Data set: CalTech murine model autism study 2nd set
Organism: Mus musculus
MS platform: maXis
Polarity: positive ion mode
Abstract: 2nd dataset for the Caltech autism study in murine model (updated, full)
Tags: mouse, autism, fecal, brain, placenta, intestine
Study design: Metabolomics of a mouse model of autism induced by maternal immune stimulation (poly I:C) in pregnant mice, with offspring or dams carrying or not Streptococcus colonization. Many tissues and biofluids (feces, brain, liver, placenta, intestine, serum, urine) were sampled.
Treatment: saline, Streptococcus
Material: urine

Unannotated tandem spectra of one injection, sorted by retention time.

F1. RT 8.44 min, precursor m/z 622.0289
mz,intensity
214.100,6
258.873,5
289.953,8
334.931,11
336.759,6
354.944,9
367.260,5
373.960,6
404.902,8
416.983,5
477.993,5
483.123,5
504.852,6
531.467,6
536.822,7
543.893,6
551.803,6
555.967,7
561.520,5
619.354,23
620.354,10
622.033,100

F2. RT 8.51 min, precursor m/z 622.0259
mz,intensity
176.080,7
178.080,10
210.016,8
249.168,7
274.930,9
287.933,8
304.897,7
311.013,7
332.937,12
357.909,7
367.807,8
368.934,8
382.893,7
386.850,8
387.988,7
457.854,8
478.966,11
534.989,7
540.008,7
541.791,8
619.380,15
622.030,100

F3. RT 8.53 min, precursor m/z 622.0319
mz,intensity
104.121,9
236.993,8
245.929,7
246.925,8
274.856,10
341.210,10
350.881,7
351.972,7
352.941,11
387.006,8
395.969,7
396.077,9
421.218,8
458.806,10
502.056,9
540.840,7
553.031,7
556.696,7
573.895,8
596.159,11
598.794,7
622.025,100

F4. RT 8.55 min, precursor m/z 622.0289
mz,intensity
125.098,6
229.912,6
246.921,6
247.931,7
248.935,6
262.871,6
315.373,6
331.927,7
336.963,8
393.946,7
395.962,7
403.075,8
442.244,7
476.004,17
478.061,8
493.735,6
550.161,8
558.530,9
594.916,6
619.375,13
620.371,7
622.028,100

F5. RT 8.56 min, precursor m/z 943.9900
mz,intensity
171.090,10
173.090,10
222.924,10
274.918,10
366.262,11
374.875,10
447.670,14
462.249,9
514.770,11
553.744,9
616.520,11
653.907,9
662.243,11
726.719,11
765.608,9
775.005,13
783.067,9
830.768,13
835.847,9
838.903,9
858.628,11
943.984,100

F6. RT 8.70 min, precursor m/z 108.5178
mz,intensity
87.002,100
92.948,73
96.014,82

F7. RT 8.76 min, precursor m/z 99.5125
mz,intensity
87.005,49
88.008,41
96.009,100
97.010,70

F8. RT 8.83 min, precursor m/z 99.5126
mz,intensity
87.003,12
88.024,10
96.013,11
97.009,100
98.005,14

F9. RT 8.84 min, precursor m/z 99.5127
mz,intensity
74.938,17
83.085,11
87.993,5
88.092,5
89.004,8
97.010,100

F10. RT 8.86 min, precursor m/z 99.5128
mz,intensity
87.005,43
88.004,64
88.026,55
97.009,100
97.026,38
98.010,41

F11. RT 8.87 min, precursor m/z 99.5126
mz,intensity
87.004,40
87.917,17
88.006,37
89.002,17
96.009,19
97.010,100
97.032,16

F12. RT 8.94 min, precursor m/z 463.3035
mz,intensity
125.970,8
127.039,15
130.038,10
144.990,9
198.221,13
209.934,8
218.940,11
266.205,9
286.974,13
326.820,10
337.149,9
337.996,11
346.852,8
378.414,12
422.939,11
440.839,11
441.802,8
444.681,12
452.794,10
457.016,16
460.282,15
463.304,100

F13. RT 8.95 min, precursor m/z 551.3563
mz,intensity
117.960,7
155.069,6
240.941,6
415.365,7
424.982,7
440.830,6
495.822,5
497.030,6
520.988,8
526.008,7
527.010,5
528.000,8
528.943,5
529.589,7
530.982,6
536.994,16
537.503,16
537.993,7
538.490,6
540.000,6
549.493,8
551.355,100

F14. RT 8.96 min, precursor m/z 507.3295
mz,intensity
160.917,4
217.052,4
234.916,6
247.092,4
262.106,4
302.877,6
326.836,4
387.788,4
396.812,4
410.816,4
415.369,6
421.221,4
422.228,5
429.052,6
435.658,4
436.256,5
441.763,4
462.257,4
466.846,5
475.258,5
505.335,4
507.327,100

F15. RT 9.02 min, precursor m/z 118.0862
mz,intensity
85.922,7
94.944,7
95.031,9
96.983,13
97.948,7
118.085,100

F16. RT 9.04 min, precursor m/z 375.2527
mz,intensity
112.050,10
118.957,13
175.144,5
247.097,6
251.062,9
255.240,6
276.952,7
281.048,5
281.950,6
317.876,6
325.222,8
326.909,5
354.947,5
355.288,5
355.928,5
370.839,4
375.248,100

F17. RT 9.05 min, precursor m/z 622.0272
mz,intensity
156.933,10
214.999,9
265.958,16
274.935,16
306.859,9
336.956,12
360.919,9
370.920,10
393.962,18
422.139,9
451.343,9
456.752,10
463.849,9
484.905,12
557.795,10
574.196,18
585.796,10
591.461,14
615.660,10
619.379,24
620.402,16
622.028,100

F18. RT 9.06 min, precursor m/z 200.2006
mz,intensity
84.082,7
85.101,10
95.086,12
102.981,6
111.120,9
114.973,9
137.969,6
144.996,10
155.974,19
176.971,12
177.952,9
189.957,14
192.913,7
200.199,100

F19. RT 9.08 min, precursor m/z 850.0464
mz,intensity
247.934,7
341.041,6
359.960,6
366.820,7
366.977,5
429.948,5
461.977,5
462.010,5
473.275,5
524.242,5
536.904,5
562.819,5
563.971,12
564.493,6
675.989,10
693.983,6
732.566,5
807.868,6
808.002,100
808.238,6
809.007,10
850.046,42

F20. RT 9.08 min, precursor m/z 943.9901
mz,intensity
83.019,64
136.920,45
187.144,79
244.979,57
280.091,52
401.835,52
493.670,48
535.903,50
605.638,52
632.293,50
657.630,57
694.976,76
721.835,79
738.613,52
746.392,64
746.790,100
791.617,50
803.906,50
832.491,50
858.901,52
886.081,55
902.915,55

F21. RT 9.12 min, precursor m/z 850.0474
mz,intensity
154.998,9
245.938,9
262.918,9
329.980,13
386.913,13
411.932,9
451.955,12
584.965,10
655.965,8
675.965,8
694.066,8
708.678,8
767.209,9
803.037,8
807.823,11
807.898,13
808.002,98
808.198,10
809.001,37
809.040,26
842.873,12
850.054,100

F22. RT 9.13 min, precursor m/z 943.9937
mz,intensity
245.065,9
255.140,8
291.960,10
472.829,9
486.758,8
565.949,7
609.891,8
618.828,8
637.391,7
638.761,7
647.598,7
758.725,7
800.667,10
802.721,10
822.634,9
829.768,9
852.682,7
856.629,9
869.010,8
894.997,8
921.051,8
943.988,100

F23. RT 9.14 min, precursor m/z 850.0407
mz,intensity
196.069,6
305.902,6
317.939,7
359.943,8
360.928,8
433.968,6
451.146,11
461.994,8
483.764,6
523.954,9
543.960,9
564.923,8
606.665,9
643.340,9
665.711,6
745.882,7
788.169,6
788.648,6
807.887,6
808.000,100
809.005,29
850.052,41

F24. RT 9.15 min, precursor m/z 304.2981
mz,intensity
113.060,5
145.901,7
162.907,6
167.035,5
172.956,5
173.960,6
181.884,4
234.835,5
237.138,5
244.045,4
244.997,7
257.941,5
258.792,4
261.904,4
274.245,3
279.824,4
279.927,4
280.135,4
283.158,5
287.238,5
304.300,100

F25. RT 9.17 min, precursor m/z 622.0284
mz,intensity
141.983,10
185.918,8
190.899,10
208.965,8
247.903,10
311.953,11
312.782,8
332.813,9
336.866,8
349.711,10
351.957,8
390.770,8
413.988,13
459.401,8
477.984,16
487.017,12
517.330,11
562.855,10
577.730,10
579.093,8
619.376,17
622.028,100

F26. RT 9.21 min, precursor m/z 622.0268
mz,intensity
155.012,7
210.929,7
230.835,5
248.921,5
279.030,5
309.903,6
323.026,5
330.945,7
385.908,6
409.730,5
413.974,10
475.975,5
493.896,10
498.696,5
516.787,6
540.002,11
541.519,6
586.812,6
594.453,5
619.358,6
619.440,11
622.023,100

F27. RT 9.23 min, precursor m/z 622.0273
mz,intensity
93.015,6
111.017,7
184.055,5
191.955,7
193.903,5
276.867,6
291.164,8
292.936,9
332.740,6
337.373,7
339.231,8
393.966,6
415.069,7
445.786,7
500.739,6
517.687,6
580.702,6
598.607,8
619.365,10
619.412,10
620.429,7
622.025,100

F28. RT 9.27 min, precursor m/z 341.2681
mz,intensity
83.023,7
143.018,8
156.018,9
163.076,6
174.044,11
217.028,8
229.041,10
236.948,7
273.882,7
280.908,10
299.908,5
306.862,9
311.841,5
311.910,10
319.943,6
321.886,7
325.087,8
337.385,8
339.344,4
341.267,100

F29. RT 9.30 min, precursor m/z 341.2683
mz,intensity
132.991,13
168.988,13
176.848,7
192.915,5
269.912,11
274.779,8
275.929,6
301.141,8
305.746,10
306.921,10
316.812,8
316.909,11
339.283,10
341.269,100

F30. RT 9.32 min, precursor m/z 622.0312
mz,intensity
111.021,11
125.997,13
220.926,10
239.979,13
247.931,18
269.948,16
287.955,11
289.937,13
343.856,12
389.219,11
393.962,27
406.066,11
485.131,11
540.002,16
559.031,13
578.690,10
578.849,14
591.243,15
592.128,11
608.595,12
619.374,23
622.038,100

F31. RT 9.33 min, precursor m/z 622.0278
mz,intensity
243.941,6
285.946,7
291.941,9
300.985,6
309.771,6
315.826,7
342.809,6
344.806,6
372.882,7
381.745,7
391.917,9
415.977,6
420.722,8
429.895,6
477.982,8
560.848,9
596.811,7
619.369,9
619.433,20
620.385,12
620.425,8
622.028,100

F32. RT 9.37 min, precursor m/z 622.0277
mz,intensity
139.965,9
165.008,7
287.953,7
307.956,6
314.766,6
329.971,7
331.956,8
372.738,6
403.322,7
404.919,6
422.335,6
472.822,7
549.258,7
574.225,8
579.037,8
582.515,6
610.711,8
619.331,8
619.440,30
620.366,8
620.439,13
622.028,100

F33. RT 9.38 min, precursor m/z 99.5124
mz,intensity
74.939,8
80.000,15
86.942,10
87.003,22
88.002,12
96.012,10
97.010,100
98.007,13

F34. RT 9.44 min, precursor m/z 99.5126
mz,intensity
87.006,44
88.005,33
90.948,12
96.009,45
97.008,100
97.092,12

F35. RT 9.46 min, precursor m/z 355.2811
mz,intensity
80.944,16
107.049,12
125.132,10
147.083,12
168.036,10
203.881,9
215.193,16
225.887,12
231.159,8
232.928,10
233.199,9
311.095,9
313.786,11
314.281,9
332.265,14
333.381,12
335.827,13
340.874,8
343.262,13
353.281,18
353.364,18
355.286,100

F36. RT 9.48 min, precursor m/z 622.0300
mz,intensity
80.923,7
83.024,7
242.846,7
243.025,8
248.917,7
252.923,10
260.914,7
309.952,7
345.985,7
351.958,11
374.911,7
391.036,11
407.330,7
467.788,8
540.000,7
551.264,7
566.623,12
619.365,14
619.434,21
620.370,9
620.446,14
622.029,100

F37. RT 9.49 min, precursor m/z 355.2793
mz,intensity
93.036,9
95.014,8
99.061,8
189.127,12
201.043,6
203.131,7
210.883,7
222.842,11
235.174,8
248.994,10
251.281,15
253.917,11
270.854,8
277.844,6
329.292,8
331.299,25
332.306,13
332.814,6
348.791,6
349.313,12
351.806,6
355.284,100

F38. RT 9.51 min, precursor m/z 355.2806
mz,intensity
85.045,13
97.102,17
131.096,15
167.114,10
222.997,7
234.044,8
235.100,8
238.915,7
258.159,10
264.275,19
279.093,7
293.203,11
300.355,9
304.818,8
317.386,9
330.815,6
331.306,35
333.250,9
344.383,8
349.310,10
353.245,10
355.279,100

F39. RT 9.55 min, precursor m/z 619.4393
mz,intensity
280.934,4
327.777,3
331.956,6
391.752,3
394.939,2
404.763,3
414.864,3
431.293,4
441.292,3
457.122,2
477.007,3
477.988,4
485.712,3
530.791,3
536.811,3
536.953,4
539.980,3
540.013,3
548.707,3
558.025,4
600.979,4
619.439,100

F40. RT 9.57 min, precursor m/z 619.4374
mz,intensity
135.081,4
158.962,4
259.181,4
294.842,4
296.782,5
321.937,5
329.839,4
344.202,4
359.059,4
448.716,4
451.736,4
455.991,4
467.697,4
541.845,7
549.013,4
557.954,4
558.031,4
566.842,4
580.917,4
616.178,4
616.480,4
619.445,100

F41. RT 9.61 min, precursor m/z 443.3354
mz,intensity
83.021,3
141.913,3
174.888,3
184.072,3
226.897,3
260.899,3
262.817,3
266.909,3
285.244,3
292.941,4
305.806,3
305.882,4
323.933,3
324.873,3
357.135,3
372.807,5
379.339,3
420.449,3
428.325,3
441.180,3
441.668,3
443.335,100

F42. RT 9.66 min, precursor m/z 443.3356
mz,intensity
90.976,6
118.974,8
135.079,8
156.059,8
181.123,7
206.816,7
250.856,7
296.842,8
313.054,7
315.760,9
357.194,8
357.834,7
360.877,7
366.023,9
399.037,16
404.217,8
406.743,7
415.400,16
417.794,7
441.327,9
441.752,10
443.335,100

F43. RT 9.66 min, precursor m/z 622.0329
mz,intensity
117.962,6
151.997,6
190.908,5
211.032,8
218.890,6
232.880,7
269.940,13
306.872,7
334.953,7
393.982,7
455.933,5
468.772,5
475.994,10
504.216,6
540.009,7
568.294,8
572.688,6
587.700,8
596.224,6
619.376,8
619.445,12
622.024,100

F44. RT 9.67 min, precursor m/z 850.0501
mz,intensity
83.021,5
208.920,5
279.197,6
299.942,8
352.815,6
431.958,5
478.821,6
516.744,6
553.135,6
634.810,5
647.057,7
676.013,11
676.841,8
743.573,5
759.578,5
773.538,5
806.989,6
807.862,5
807.936,10
808.007,100
808.996,17
850.053,50

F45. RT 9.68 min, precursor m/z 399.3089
mz,intensity
134.970,8
151.177,9
160.986,6
175.011,6
200.140,6
203.901,6
219.049,4
263.886,6
277.832,14
286.937,6
287.141,6
308.899,7
329.823,6
333.248,9
333.820,8
339.235,4
345.825,9
356.806,5
365.353,8
373.833,4
397.254,4
399.310,100

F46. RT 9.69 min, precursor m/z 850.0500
mz,intensity
248.914,10
284.230,9
317.939,8
341.187,5
543.961,8
563.954,7
635.962,6
641.625,9
655.981,8
661.490,6
675.975,19
693.962,6
693.999,7
717.884,9
754.575,6
791.922,7
807.863,7
807.925,8
808.006,100
809.027,12
830.879,6
850.042,55

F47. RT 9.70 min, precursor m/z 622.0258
mz,intensity
121.953,8
158.986,12
174.130,10
210.917,8
227.902,9
254.937,11
272.921,10
289.947,12
294.925,9
294.950,10
413.982,17
419.947,10
477.991,14
540.007,25
555.602,8
573.366,15
573.893,9
619.326,20
619.380,16
619.448,39
620.449,16
622.032,100

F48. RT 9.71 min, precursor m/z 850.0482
mz,intensity
184.083,5
187.002,6
245.947,11
246.832,5
320.248,7
348.957,5
441.183,6
472.685,5
543.612,5
543.978,10
675.985,8
676.972,6
693.996,6
738.522,7
807.929,7
808.001,100
809.001,9
846.576,10
847.567,6
847.611,9
848.204,5
850.049,59

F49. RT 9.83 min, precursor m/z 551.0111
mz,intensity
117.945,14
183.963,23
188.048,21
215.144,16
247.933,23
361.872,15
426.742,20
442.100,17
443.469,14
470.412,19
512.816,17
526.496,23
527.006,19
527.989,100
532.734,17
535.999,15
536.923,15
536.997,90
537.495,44
537.997,16
540.500,21
541.010,14

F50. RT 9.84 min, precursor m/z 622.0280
mz,intensity
168.073,7
170.947,7
212.916,8
225.929,7
266.975,7
306.894,7
309.904,8
331.966,8
334.933,6
342.772,6
395.782,11
407.874,11
453.281,7
472.919,9
480.861,10
494.013,7
507.213,6
538.453,8
539.998,14
557.632,10
619.379,11
622.028,100

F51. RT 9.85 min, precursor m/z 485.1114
mz,intensity
154.965,10
167.054,11
199.009,8
227.039,8
324.304,8
334.904,13
339.108,8
344.010,11
347.152,13
361.813,10
390.809,10
393.897,11
416.730,8
416.864,21
420.852,10
430.301,10
434.954,14
443.201,8
444.865,9
468.361,13
482.816,12
485.116,100

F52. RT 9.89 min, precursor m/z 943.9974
mz,intensity
83.023,16
158.969,17
261.161,7
277.015,16
389.063,11
396.092,8
396.984,13
459.222,11
475.360,9
488.733,9
680.972,8
713.026,10
713.572,10
715.494,9
719.622,9
760.936,8
780.781,15
787.585,12
833.086,9
885.452,9
940.626,15
943.999,100

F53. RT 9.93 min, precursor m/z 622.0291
mz,intensity
99.986,11
291.956,13
337.100,17
353.280,9
374.294,9
377.772,7
400.783,15
455.990,8
466.208,7
477.992,8
516.671,9
520.005,7
555.661,7
559.324,8
568.766,9
573.356,9
575.380,11
576.761,11
580.710,8
581.780,11
619.366,25
622.029,100

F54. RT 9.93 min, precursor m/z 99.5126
mz,intensity
79.005,14
79.018,27
88.000,22
88.058,19
94.938,10
96.010,17
97.010,100
98.010,20

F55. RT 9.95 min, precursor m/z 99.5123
mz,intensity
87.006,62
88.004,22
89.004,29
90.012,18
96.013,29
97.011,100
97.033,27

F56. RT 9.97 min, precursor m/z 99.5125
mz,intensity
87.005,22
88.004,19
88.023,13
96.009,12
97.009,100
97.047,14
98.008,11

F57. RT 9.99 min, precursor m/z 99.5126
mz,intensity
87.002,41
88.005,36
92.950,30
96.010,78
97.008,100

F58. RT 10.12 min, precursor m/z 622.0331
mz,intensity
87.045,7
131.070,5
193.077,5
241.939,5
245.934,7
267.942,5
288.936,5
350.945,6
352.038,5
369.785,5
386.798,6
413.972,6
435.986,5
502.873,6
534.828,5
536.603,5
540.000,17
559.747,6
570.477,5
619.381,6
619.892,7
622.030,100

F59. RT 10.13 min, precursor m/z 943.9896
mz,intensity
80.947,10
145.086,13
152.973,9
316.102,9
357.024,11
443.055,8
487.045,9
514.604,15
539.666,13
544.177,9
550.741,9
586.599,9
607.765,9
624.066,9
733.530,9
742.623,14
769.648,10
857.096,11
866.335,10
889.664,10
903.393,9
943.984,100

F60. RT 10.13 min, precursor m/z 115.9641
mz,intensity
95.951,7
99.510,8
115.963,100

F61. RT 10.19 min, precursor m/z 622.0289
mz,intensity
178.869,8
212.914,10
224.949,10
235.836,14
244.923,9
249.183,9
258.945,9
338.800,13
368.776,9
382.807,11
396.943,9
413.970,18
415.982,10
476.173,11
490.766,9
569.298,11
570.162,12
576.022,10
615.334,10
619.363,35
619.396,17
622.026,100

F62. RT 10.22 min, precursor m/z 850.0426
mz,intensity
175.983,7
176.984,7
243.933,6
245.011,5
246.935,5
257.143,5
320.925,6
404.045,6
499.763,5
507.193,5
563.977,6
675.992,8
692.969,6
739.497,5
759.684,5
807.873,6
808.002,100
808.984,14
809.010,14
846.451,5
846.568,11
850.047,29

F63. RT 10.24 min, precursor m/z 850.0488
mz,intensity
309.968,4
320.919,9
431.947,5
442.037,5
489.153,4
542.895,5
564.002,8
564.943,5
655.982,9
675.992,10
705.422,5
724.852,5
755.429,5
782.474,4
806.587,5
807.935,13
807.997,100
809.000,25
816.539,6
847.574,4
848.546,5
850.049,26
